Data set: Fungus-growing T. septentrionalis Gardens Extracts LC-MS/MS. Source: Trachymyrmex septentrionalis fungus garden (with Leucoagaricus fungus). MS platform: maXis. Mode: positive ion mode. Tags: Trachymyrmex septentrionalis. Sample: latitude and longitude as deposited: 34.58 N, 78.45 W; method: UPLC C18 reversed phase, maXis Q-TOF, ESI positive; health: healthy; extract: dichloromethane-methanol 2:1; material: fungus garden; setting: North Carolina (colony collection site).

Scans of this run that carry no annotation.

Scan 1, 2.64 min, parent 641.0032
> 602.0226 [100.0]
> 641.0024 [24.1]
> 540.0078 [15.7]
> 603.0302 [15.0]
> 301.0770 [11.0]
> 411.9356 [9.2]
> 582.0092 [9.1]
> 396.0109 [9.0]
> 191.0754 [8.7]
> 569.2610 [7.9]
> 213.1290 [7.6]
> 329.1910 [7.6]
> 449.9532 [7.6]
> 337.1302 [7.1]
> 291.0432 [6.9]
> 352.1784 [6.9]
> 581.2835 [6.9]
> 477.9946 [6.7]
> 331.9612 [6.4]
> 409.1503 [5.6]
> 437.1752 [5.6]
> 351.9586 [5.5]
> 181.0613 [5.3]
> 639.3207 [5.3]
> 132.0343 [5.1]
> 367.1452 [5.0]
> 368.1422 [5.0]
> 601.3104 [4.8]
> 268.9192 [4.5]
> 587.0400 [4.4]
> 538.0233 [4.2]

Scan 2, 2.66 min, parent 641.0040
> 602.0247 [100.0]
> 603.0250 [15.1]
> 603.7783 [12.3]
> 540.0186 [10.4]
> 284.2099 [9.9]
> 622.0403 [9.9]
> 131.1193 [9.7]
> 630.9966 [9.5]
> 517.9998 [9.2]
> 373.9909 [9.0]
> 558.0153 [8.7]
> 463.8223 [8.4]
> 452.1264 [8.3]
> 597.9631 [8.1]
> 260.1438 [8.0]
> 619.9639 [7.8]
> 567.2458 [7.4]
> 204.9330 [7.3]
> 421.1095 [7.3]
> 527.1841 [7.3]
> 527.7497 [7.3]
> 601.9141 [7.3]
> 126.0533 [7.2]
> 188.0995 [6.9]
> 291.1177 [6.9]
> 351.0836 [6.9]
> 509.1184 [6.8]
> 307.7673 [6.7]
> 339.0341 [6.4]
> 423.7060 [6.4]
> 434.1179 [6.2]
> 466.8874 [6.0]
> 640.9974 [5.9]
> 228.9958 [5.8]
> 553.2004 [5.8]
> 638.3675 [5.8]

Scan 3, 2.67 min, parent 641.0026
> 602.0245 [100.0]
> 603.0262 [28.6]
> 215.1373 [17.7]
> 629.2940 [17.7]
> 413.0329 [17.1]
> 282.9451 [16.3]
> 475.9894 [16.1]
> 500.2083 [16.0]
> 507.1914 [15.4]
> 582.0389 [14.8]
> 258.9738 [13.8]
> 483.2454 [13.8]
> 341.0733 [13.5]
> 602.1096 [13.5]
> 371.1774 [13.4]
> 300.9817 [13.1]
> 303.1093 [12.5]
> 310.9891 [11.8]
> 212.1073 [11.7]
> 250.0465 [11.7]
> 407.0175 [11.7]
> 467.1878 [11.5]
> 539.9980 [11.5]
> 549.1001 [11.5]
> 423.0094 [11.4]
> 532.0428 [11.1]
> 275.1142 [10.5]
> 437.9026 [10.5]
> 520.0301 [10.5]
> 528.1587 [10.5]
> 358.1211 [10.2]
> 626.9698 [10.0]
> 638.3540 [9.5]
> 450.0645 [8.6]
> 562.0114 [8.6]
> 620.6459 [8.6]

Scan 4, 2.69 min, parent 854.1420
> 644.0141 [100.0]
> 604.0798 [14.4]
> 465.9960 [13.9]
> 333.0824 [13.2]
> 434.1693 [12.6]
> 188.0766 [12.3]
> 357.1483 [11.5]
> 627.4979 [10.6]
> 158.0633 [10.5]
> 200.0496 [10.4]
> 404.9390 [10.2]
> 445.0717 [10.2]
> 847.1168 [10.2]
> 632.0496 [9.8]
> 709.9556 [9.8]
> 488.0494 [9.2]
> 123.0420 [8.9]
> 233.1207 [8.9]
> 746.9441 [8.9]
> 542.5942 [8.8]
> 645.1190 [8.6]
> 642.2128 [8.5]
> 601.2380 [8.4]
> 756.2441 [8.4]
> 576.0425 [8.3]
> 458.0699 [8.0]
> 644.9725 [8.0]
> 812.2914 [7.6]
> 222.8851 [7.3]
> 539.8896 [7.3]
> 404.1979 [7.2]
> 378.8666 [7.1]
> 752.3287 [7.1]
> 238.0440 [6.9]
> 753.9837 [6.6]
> 412.1118 [6.4]

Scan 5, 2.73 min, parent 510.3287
> 213.1243 [100.0]
> 199.1411 [37.3]
> 169.1346 [23.8]
> 214.1222 [15.4]
> 188.0602 [14.6]
> 115.0831 [13.0]
> 266.1371 [12.8]
> 281.1776 [12.8]
> 394.1373 [12.3]
> 235.1073 [12.1]
> 200.1441 [12.0]
> 303.1292 [11.6]
> 171.1600 [10.1]
> 323.1314 [9.4]
> 116.0650 [9.1]
> 281.1503 [8.4]
> 201.1493 [8.2]
> 240.0323 [8.1]
> 266.1079 [8.1]
> 235.0816 [7.8]
> 301.0435 [7.8]
> 153.0640 [7.7]
> 462.1967 [7.7]
> 476.1919 [7.7]
> 279.0475 [7.6]
> 166.1036 [7.3]
> 313.1613 [7.2]
> 479.2147 [7.2]
> 491.2522 [7.1]
> 209.0912 [6.9]
> 491.8500 [6.9]
> 264.8820 [6.4]
> 280.9679 [6.3]
> 255.1478 [6.2]
> 344.8932 [6.2]
> 214.0014 [4.8]

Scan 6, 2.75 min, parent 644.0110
> 602.0209 [100.0]
> 644.0164 [70.2]
> 267.0875 [20.9]
> 603.0240 [19.5]
> 238.1317 [19.4]
> 582.0243 [17.8]
> 217.1171 [15.0]
> 262.1322 [14.0]
> 623.0431 [13.8]
> 538.0137 [13.1]
> 535.5129 [12.9]
> 219.0886 [12.6]
> 583.0466 [12.6]
> 477.9959 [12.2]
> 290.9279 [12.0]
> 559.0744 [11.5]
> 637.9988 [11.3]
> 642.1819 [11.3]
> 581.9988 [11.2]
> 601.1056 [11.0]
> 591.9016 [10.8]
> 283.9415 [10.6]
> 426.1615 [10.5]
> 619.9645 [10.5]
> 641.0061 [9.9]
> 433.2174 [9.8]
> 293.7973 [9.4]
> 460.1953 [9.4]
> 527.0849 [9.2]
> 546.1946 [9.2]
> 427.1237 [9.1]
> 483.2630 [9.1]
> 532.1764 [9.1]
> 589.2586 [9.1]
> 540.0125 [8.9]
> 617.9866 [8.7]

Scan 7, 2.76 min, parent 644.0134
> 602.0197 [100.0]
> 644.0140 [56.8]
> 603.0287 [30.9]
> 389.0240 [25.9]
> 341.1415 [19.8]
> 539.6962 [17.7]
> 273.0980 [16.3]
> 637.9578 [15.8]
> 537.9725 [15.6]
> 435.9932 [14.4]
> 621.9967 [14.2]
> 468.0862 [13.9]
> 145.1008 [13.5]
> 379.1660 [13.5]
> 529.1149 [13.2]
> 582.0164 [13.0]
> 562.5866 [12.8]
> 603.1652 [12.8]
> 603.9999 [12.8]
> 399.0841 [12.7]
> 597.9557 [12.7]
> 617.9668 [12.0]
> 639.9468 [11.3]
> 641.9675 [11.3]
> 481.1564 [11.1]
> 227.1269 [10.8]
> 531.2792 [10.8]
> 262.1432 [10.6]
> 408.0212 [10.6]
> 454.1903 [10.4]
> 540.0128 [10.2]
> 419.1931 [10.1]
> 525.0475 [10.1]
> 331.9779 [9.9]
> 585.9430 [9.9]
> 453.1672 [9.7]

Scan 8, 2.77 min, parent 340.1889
> 181.0982 [100.0]
> 209.0915 [24.1]
> 182.0996 [17.0]
> 234.0735 [8.1]
> 158.9294 [7.7]
> 120.0782 [7.2]
> 203.0601 [6.9]
> 199.1452 [6.5]
> 229.1443 [6.3]
> 235.0766 [6.3]
> 225.0953 [5.9]
> 322.1794 [5.9]
> 259.1131 [5.6]
> 303.1149 [5.3]
> 178.8896 [5.2]
> 323.1702 [4.6]
> 210.0899 [4.4]
> 289.1080 [4.4]

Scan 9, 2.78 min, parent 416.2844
> 306.1047 [100.0]
> 396.1397 [22.9]
> 163.0063 [19.1]
> 266.0959 [19.0]
> 216.1398 [16.7]
> 143.1226 [16.0]
> 215.1383 [15.5]
> 225.0522 [15.0]
> 243.1051 [14.3]
> 370.3223 [14.3]
> 185.0792 [14.1]
> 363.0949 [13.6]
> 281.8438 [13.3]
> 263.1522 [12.9]
> 352.1522 [12.9]
> 202.0204 [12.1]
> 321.1251 [12.1]
> 128.1082 [11.9]
> 264.0798 [11.9]
> 250.1259 [11.6]
> 308.1680 [11.4]
> 362.2275 [11.4]
> 155.0768 [11.0]
> 262.1351 [10.7]
> 157.0697 [10.3]
> 371.1839 [10.3]
> 393.1895 [10.3]
> 224.1367 [10.2]
> 229.1522 [9.5]
> 177.0192 [9.1]
> 301.1536 [8.6]
> 351.1916 [8.4]
> 141.0663 [8.1]
> 380.1014 [8.1]
> 288.1021 [7.8]
> 296.2181 [5.3]

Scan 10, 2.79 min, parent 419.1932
> 211.1460 [100.0]
> 306.1077 [24.6]
> 419.1994 [16.0]
> 209.0559 [10.7]
> 307.1015 [8.1]
> 237.1200 [7.3]
> 272.9625 [7.0]
> 183.1194 [6.9]
> 107.0844 [6.7]
> 190.9659 [6.6]
> 133.0871 [6.5]
> 335.1528 [6.4]
> 212.1554 [5.9]
> 181.1742 [5.7]
> 211.0743 [5.2]
> 289.1177 [5.2]
> 226.1458 [5.1]
> 302.1364 [5.0]
> 171.0690 [4.7]
> 276.9369 [4.5]
> 357.2051 [4.5]
> 252.1035 [4.3]
> 174.0809 [4.2]
> 417.2839 [4.2]
> 249.0921 [4.1]
> 266.0475 [4.0]

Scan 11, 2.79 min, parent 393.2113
> 393.2134 [100.0]
> 149.0224 [12.1]
> 150.0258 [8.7]
> 262.1295 [8.3]
> 267.0861 [7.9]
> 278.1739 [7.8]
> 169.1334 [7.6]
> 193.9127 [7.5]
> 203.0837 [7.5]
> 387.1779 [7.4]
> 329.9704 [7.1]
> 334.1350 [6.7]
> 187.0746 [6.4]
> 127.0792 [6.1]
> 320.9914 [6.1]
> 341.1554 [5.9]
> 285.1088 [5.8]
> 209.1024 [5.7]
> 136.0733 [5.7]
> 193.0428 [5.7]
> 227.0888 [5.7]
> 290.9364 [5.6]
> 263.0812 [5.5]
> 311.0751 [5.5]
> 237.9783 [5.3]
> 210.0073 [5.0]
> 287.1638 [4.9]
> 211.1270 [4.8]
> 251.0306 [4.7]
> 286.0928 [4.5]
> 248.1493 [4.4]
> 312.0818 [4.4]
> 307.1931 [4.3]
> 249.1210 [4.1]

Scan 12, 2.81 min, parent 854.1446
> 644.0007 [100.0]
> 645.0181 [23.2]
> 643.9232 [16.8]
> 663.1199 [14.0]
> 237.0721 [13.9]
> 407.0970 [13.5]
> 644.1125 [13.0]
> 445.0577 [12.8]
> 251.1110 [11.3]
> 508.6118 [11.3]
> 563.1649 [11.0]
> 551.0560 [10.1]
> 426.0586 [9.9]
> 418.1353 [9.8]
> 670.0761 [9.8]
> 472.0538 [9.7]
> 420.2616 [9.3]
> 550.0885 [9.1]
> 362.2198 [8.7]
> 444.0475 [8.7]
> 484.5012 [8.6]
> 624.6873 [8.2]
> 629.5408 [8.2]
> 622.0315 [7.9]
> 348.1847 [7.8]
> 740.1097 [7.5]
> 394.1008 [7.4]
> 520.0630 [7.3]
> 201.0996 [7.2]
> 461.0941 [7.2]
> 647.0187 [7.2]
> 365.1075 [7.1]
> 550.2269 [6.8]
> 663.3192 [6.7]
> 708.0837 [6.7]
> 409.0988 [6.6]
